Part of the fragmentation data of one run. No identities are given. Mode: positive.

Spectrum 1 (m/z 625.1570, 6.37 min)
364.079:10 460.152:6 462.153:12 463.166:6 488.120:100 489.098:28

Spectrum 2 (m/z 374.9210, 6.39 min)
147.019:14 173.010:7 195.112:5 215.025:20 243.051:6 255.062:6 259.042:5 271.082:5 273.114:21 295.063:11 296.021:6 299.057:5 300.094:6 301.092:10 311.060:8 315.044:8 317.073:8 322.037:5 323.111:5 337.028:17 339.166:6 340.136:5 341.083:100 343.026:10 355.125:38 356.061:10 357.076:34 358.127:18

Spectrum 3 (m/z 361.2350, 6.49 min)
143.094:9 163.026:11 171.033:10 181.068:13 187.010:13 191.043:9 213.030:9 215.010:19 227.062:9 231.103:19 243.055:10 255.135:23 257.094:22 259.078:11 269.091:11 273.109:100 274.110:22 279.086:10 283.061:20 285.058:50 286.051:9 287.027:14 301.140:44 302.128:8 325.086:22 341.118:79 342.137:25 343.123:70

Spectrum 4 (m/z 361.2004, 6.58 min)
163.063:14 173.052:18 175.110:14 181.073:25 189.155:13 199.096:15 201.031:16 209.095:19 213.057:30 217.044:16 227.104:21 228.992:23 231.085:36 241.035:25 243.031:16 255.100:25 257.119:15 259.039:33 269.088:20 273.130:70 283.153:17 285.083:33 301.078:32 315.078:16 327.012:17 341.071:100 342.097:23 343.121:48

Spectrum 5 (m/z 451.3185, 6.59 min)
289.046:100 290.043:17 389.068:5 391.159:6 405.137:6 407.076:4 415.113:11 417.145:5 418.195:5 432.094:17 433.132:24 434.085:13 435.073:6

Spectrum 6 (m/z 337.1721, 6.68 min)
133.043:6 190.046:6 192.042:7 203.065:6 207.053:31 208.022:8 217.042:6 221.059:6 222.047:91 223.037:6 277.065:22 291.030:11 305.039:8 319.071:100 320.059:14

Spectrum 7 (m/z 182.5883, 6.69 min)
111.053:24 123.053:16 125.053:17 135.178:11 163.048:69 164.044:100

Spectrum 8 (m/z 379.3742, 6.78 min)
127.100:6 191.027:7 207.051:16 216.939:6 231.045:21 231.967:5 235.008:100 236.026:12 246.956:7 249.010:9 250.026:5 252.992:78 253.980:9 264.984:16 281.101:7 307.030:6 315.093:6 317.053:8 325.094:31 325.999:7 331.045:5 334.877:6 335.064:7 343.039:52 343.985:8 349.011:16 361.065:44 362.090:6

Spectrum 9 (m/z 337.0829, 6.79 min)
135.084:8 160.999:24 174.972:14 176.027:13 181.096:15 203.029:5 206.949:27 210.959:5 222.032:59 231.092:16 240.929:5 242.983:7 248.840:6 259.027:9 275.011:11 277.031:24 288.055:5 291.084:5 293.055:9 299.067:7 302.947:6 304.903:6 305.126:14 317.016:84 317.955:27 318.097:6 319.066:100 326.867:5

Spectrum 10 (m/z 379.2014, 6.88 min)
127.094:11 163.123:10 195.048:10 201.066:9 207.002:33 231.021:24 235.019:100 246.973:10 249.050:20 252.990:72 265.034:37 271.065:19 289.006:10 303.040:10 305.300:10 313.075:14 315.177:12 317.013:14 325.098:44 331.036:13 341.111:12 342.119:10 343.033:69 343.169:10 348.979:47 359.141:66 360.128:12 361.092:74

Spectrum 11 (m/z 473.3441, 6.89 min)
184.975:16 279.046:6 307.975:5 309.938:47 311.044:100 312.091:21 313.045:5 425.145:5 453.117:7 454.129:7 455.126:15

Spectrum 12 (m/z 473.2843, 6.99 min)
164.076:20 259.030:15 285.186:15 291.118:15 292.022:15 293.112:19 307.971:15 309.974:91 311.077:90 312.121:17 325.021:26 329.144:80 345.133:20 347.143:20 351.001:71 411.095:17 423.175:28 429.055:23 435.240:17 437.265:37 438.275:19 439.052:22 440.246:15 453.300:79 454.273:56 455.206:100 456.218:47 457.144:43

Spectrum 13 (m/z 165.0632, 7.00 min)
120.927:28 121.150:34 121.995:73 135.091:100 145.085:37 147.053:97 162.022:73

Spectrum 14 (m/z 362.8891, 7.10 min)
163.976:6 165.017:5 181.073:5 206.979:11 221.096:5 229.026:6 231.101:6 233.003:8 234.988:7 247.015:9 249.027:19 265.018:36 275.053:6 277.026:6 278.113:12 287.082:7 289.045:5 299.001:6 301.161:7 317.140:4 320.890:4 327.074:51 328.091:15 343.098:29 344.736:8 345.072:100 346.099:14 349.076:6

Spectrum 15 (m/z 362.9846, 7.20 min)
137.012:7 139.015:9 151.002:20 167.064:10 207.061:22 243.047:7 247.025:11 249.017:9 265.093:19 278.097:28 279.049:7 288.048:7 291.132:7 292.269:6 298.248:7 299.094:12 301.062:7 320.767:20 321.195:41 321.678:15 322.211:24 322.869:8 325.084:17 327.072:50 343.070:100 343.986:16 345.114:83 346.162:7

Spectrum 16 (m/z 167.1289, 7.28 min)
109.115:14 119.080:66 120.051:7 122.115:16 123.036:100 135.098:13 147.067:80

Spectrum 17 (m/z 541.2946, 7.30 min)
275.053:4 289.107:19 290.052:4 343.038:4 361.102:8 363.068:4 447.105:5 483.105:4 487.068:6 505.100:33 506.084:15 523.127:100 524.160:25 525.116:5

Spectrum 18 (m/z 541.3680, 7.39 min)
181.040:5 289.095:21 292.966:5 319.024:5 336.049:6 343.073:5 345.050:4 361.107:9 449.070:4 464.112:4 469.167:4 479.014:4 482.042:7 483.025:11 487.086:8 488.072:4 495.216:5 505.114:34 506.150:21 507.187:7 522.153:17 523.088:100 524.136:37 525.071:16

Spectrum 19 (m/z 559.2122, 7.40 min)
261.167:5 279.028:8 306.991:5 319.075:12 335.121:5 343.037:5 351.148:5 378.928:5 379.206:5 385.003:5 453.076:5 465.167:6 466.135:5 481.131:8 484.976:5 487.080:10 499.049:7 505.145:44 506.093:19 523.055:54 524.067:13 525.027:8 527.189:6 539.314:7 540.112:26 541.095:100 542.096:26 543.089:17

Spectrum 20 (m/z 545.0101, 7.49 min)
205.071:8 233.005:8 260.999:39 261.958:18 263.060:13 276.997:43 278.998:22 280.003:21 291.136:7 319.048:80 320.129:29 337.042:90 338.073:15 355.099:7 360.943:8 481.034:12 483.030:10 485.077:10 499.092:10 507.159:7 509.065:49 510.073:23 511.125:16 525.047:51 525.992:12 527.050:100 528.051:32 529.071:21

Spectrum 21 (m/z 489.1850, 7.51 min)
201.100:8 280.967:33 281.988:7 283.032:22 299.015:7 311.132:7 327.043:7 343.151:6 413.131:7 415.054:7 427.019:7 429.173:9 435.163:9 443.139:17 444.016:6 452.091:6 453.046:91 454.073:23 455.014:10 458.169:7 460.156:9 469.267:9 470.146:26 471.018:100 471.186:15 472.072:31 472.329:7 473.071:25

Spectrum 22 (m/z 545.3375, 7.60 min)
261.024:8 277.034:8 279.012:8 279.995:6 319.069:24 320.046:11 321.030:7 337.042:15 339.086:8 347.031:24 365.017:6 414.993:7 451.049:8 467.066:26 469.085:7 473.053:11 481.033:6 491.056:33 492.055:12 499.044:11 509.065:82 510.071:22 511.074:13 525.140:19 526.160:18 527.056:100 528.077:35 529.071:24

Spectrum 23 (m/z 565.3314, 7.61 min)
181.007:7 379.074:5 399.094:5 441.074:6 485.123:6 503.124:4 513.045:11 519.145:5 528.051:5 529.074:21 530.092:7 531.093:85 533.121:4 545.117:12 546.068:32 547.071:43 548.081:16 549.064:100 563.268:11

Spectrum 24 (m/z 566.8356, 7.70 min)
425.121:5 529.102:12 530.078:5 531.087:41 532.071:12 547.061:49 548.092:14 549.074:100 550.088:27

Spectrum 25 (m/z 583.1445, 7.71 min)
511.140:4 529.089:52 530.090:23 547.037:100 548.042:35 563.059:15 564.088:6 565.059:96 566.041:19

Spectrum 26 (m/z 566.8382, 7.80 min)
207.122:6 479.086:19 480.071:6 487.198:5 505.033:5 519.049:5 529.065:27 530.075:8 531.076:39 532.057:13 547.080:95 548.080:36 549.079:100 550.079:32

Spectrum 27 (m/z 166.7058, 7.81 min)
119.056:100 121.051:11 122.899:45 123.056:51 124.116:14 129.084:22 147.111:46

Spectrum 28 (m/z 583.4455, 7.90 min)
529.124:12 530.079:6 547.103:21 548.114:10 565.086:100 566.028:32 567.048:5

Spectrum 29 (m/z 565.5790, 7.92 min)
485.058:5 487.005:5 501.102:5 511.042:11 513.109:5 519.138:8 529.060:49 530.132:15 531.051:37 546.075:5 547.073:100 548.055:29 549.075:60

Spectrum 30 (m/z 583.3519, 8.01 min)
529.083:19 530.105:9 547.075:51 548.081:20 565.073:100 566.071:29 567.077:4

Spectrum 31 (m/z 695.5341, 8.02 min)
341.097:5 366.145:7 394.230:4 395.133:5 408.236:4 412.154:19 465.335:4 466.073:6 509.169:100 510.199:28 568.123:4 633.003:5 651.169:35 652.146:7 658.130:4 662.271:7 663.130:5 676.020:13 676.301:4 677.127:22 678.147:8 679.173:4

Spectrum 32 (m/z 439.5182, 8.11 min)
263.118:16 271.065:7 287.143:16 303.148:4 305.107:18 306.104:6 361.209:9 377.234:7 385.180:6 403.253:74 404.237:25 421.236:100 422.229:21 423.278:9

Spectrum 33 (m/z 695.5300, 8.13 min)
295.062:10 302.061:19 349.135:10 375.000:17 376.081:12 394.015:10 412.171:18 483.067:10 499.191:8 503.900:11 505.036:9 509.210:49 510.211:21 514.158:9 634.184:11 647.970:10 651.213:28 652.246:15 658.283:13 659.076:23 659.207:8 661.089:12 675.165:10 676.037:100 677.014:54 677.231:26 678.146:33 679.057:10

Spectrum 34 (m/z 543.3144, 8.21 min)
232.987:9 234.011:5 249.034:7 261.018:34 262.002:12 263.046:5 277.040:60 277.980:10 279.012:47 280.059:20 281.063:11 291.100:5 319.032:100 320.024:29 321.062:11 337.072:15 338.040:5 467.045:7 525.068:12

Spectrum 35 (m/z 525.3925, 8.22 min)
163.069:15 276.926:26 278.022:23 291.081:16 300.003:14 301.016:11 302.034:13 319.038:100 320.063:66 321.033:26 336.878:19 346.910:19 362.960:20 417.184:11 418.091:14 455.079:11 465.015:15 466.054:13 479.072:13 483.049:33 489.165:17 490.222:12 497.116:17 506.056:13 506.234:11 507.095:82 508.042:25 509.076:28

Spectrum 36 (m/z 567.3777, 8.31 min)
531.111:17 532.101:8 549.082:100 550.076:37

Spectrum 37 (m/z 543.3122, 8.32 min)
206.977:13 249.047:11 260.961:19 277.021:60 278.010:24 279.023:31 279.971:16 292.952:10 308.972:13 319.051:66 320.061:37 335.051:20 337.032:34 338.099:12 353.040:15 365.040:12 436.939:10 482.990:12 488.967:13 497.038:19 499.075:12 507.085:26 507.943:12 508.996:22 524.221:12 525.048:100 526.136:33 527.044:20

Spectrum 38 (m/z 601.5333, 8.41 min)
257.040:8 274.074:19 275.067:41 276.023:6 280.066:4 282.134:5 292.052:44 293.034:6 298.097:7 310.167:25 328.146:9 379.189:4 397.161:10 466.230:6 468.262:16 469.262:5 496.197:20 497.181:6 514.108:16 553.186:5 557.244:7 573.311:18 583.203:100 584.188:93 585.183:27

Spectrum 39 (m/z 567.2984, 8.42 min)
513.113:4 531.106:45 532.118:18 549.088:100 550.066:28

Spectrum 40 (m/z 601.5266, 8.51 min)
257.047:4 274.080:13 275.081:31 282.205:5 292.108:24 310.151:13 316.102:4 328.186:12 397.240:9 422.280:5 443.193:8 468.244:10 496.196:13 497.187:6 513.036:6 514.212:9 553.226:8 556.180:5 557.073:4 565.128:10 566.108:5 569.167:9 573.140:11 573.308:5 582.154:21 583.213:100 584.205:75 585.193:28

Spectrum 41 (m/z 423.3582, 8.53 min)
195.102:11 265.182:8 266.094:12 279.269:16 283.053:12 284.068:10 293.150:9 299.080:13 325.083:8 335.101:14 337.180:8 351.162:13 352.102:8 353.159:8 365.151:15 367.157:8 376.027:9 379.191:15 380.164:10 387.259:30 388.274:9 393.253:15 395.182:11 403.207:13 404.258:30 405.238:100 406.195:37 407.143:12

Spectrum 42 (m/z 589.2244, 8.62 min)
270.149:19 282.144:16 303.051:22 398.101:17 399.019:27 409.116:18 448.991:18 483.169:31 488.145:18 489.267:20 503.234:19 506.053:17 513.013:19 522.959:19 525.163:22 529.186:37 535.087:18 541.035:32 545.055:43 553.195:42 557.040:30 558.079:25 569.287:41 570.047:88 571.084:100 571.308:21 571.781:17 572.146:67

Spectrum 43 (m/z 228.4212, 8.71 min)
141.053:56 166.995:100 171.115:47 176.991:96 181.155:73 189.053:43 193.084:24 198.029:26

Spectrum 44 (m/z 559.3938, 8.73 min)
232.999:8 260.991:14 263.050:6 337.074:4 371.218:4 409.028:6 509.045:100 510.015:35 511.048:4 513.048:12 526.199:4 540.245:12 541.079:10 542.128:9 543.074:69

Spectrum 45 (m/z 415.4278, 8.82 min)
119.081:100 120.138:12 133.007:16 134.033:5 151.078:6 217.030:5 246.895:4 259.117:5 277.078:8 295.020:31 295.931:4 397.154:26

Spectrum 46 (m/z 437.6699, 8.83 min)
193.062:8 213.143:7 244.980:13 251.124:9 265.174:8 267.078:8 282.925:12 285.029:13 303.034:100 304.053:16 305.203:8 311.095:12 317.232:17 321.105:9 333.035:8 359.178:9 360.029:10 361.233:27 385.257:13 391.170:7 393.261:22 401.138:11 403.171:18 418.188:35 418.346:8 419.183:52 420.253:26 421.251:86

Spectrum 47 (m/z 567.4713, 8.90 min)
513.126:6 531.128:80 532.074:34 533.125:6 549.076:100 550.062:30

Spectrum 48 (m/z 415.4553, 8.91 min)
119.062:100 120.090:7 127.049:7 132.981:17 179.209:4 235.040:9 237.053:4 251.122:6 258.985:6 277.155:11 279.037:6 294.996:24 305.272:6 326.111:4 353.053:5 372.118:5 389.072:5 396.154:10 397.188:27 398.152:4 399.059:6 399.360:6

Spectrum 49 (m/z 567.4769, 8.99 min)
513.091:5 531.103:100 532.049:34 533.112:9 549.100:100 550.072:31

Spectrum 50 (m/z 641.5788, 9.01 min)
288.076:17 288.983:4 306.061:14 336.192:5 492.172:8 597.261:31 598.241:8 623.197:100 624.212:37 625.209:7

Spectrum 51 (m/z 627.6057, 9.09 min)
185.089:7 209.178:5 264.181:6 272.022:18 273.054:11 290.075:32 292.167:9 310.223:5 338.238:32 339.252:5 356.072:5 425.330:5 443.226:9 481.129:7 498.237:6 522.252:9 582.264:17 583.257:15 609.218:14 610.202:100 611.234:27 612.215:12

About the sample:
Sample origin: Fungi
Acquired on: amaZon X
Preparation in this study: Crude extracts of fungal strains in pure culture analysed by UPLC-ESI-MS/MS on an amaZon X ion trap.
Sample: setting: root endosphere isolate; material: crude extract of pure fungal culture; method: UPLC-ESI-MS/MS, amaZon X
Project: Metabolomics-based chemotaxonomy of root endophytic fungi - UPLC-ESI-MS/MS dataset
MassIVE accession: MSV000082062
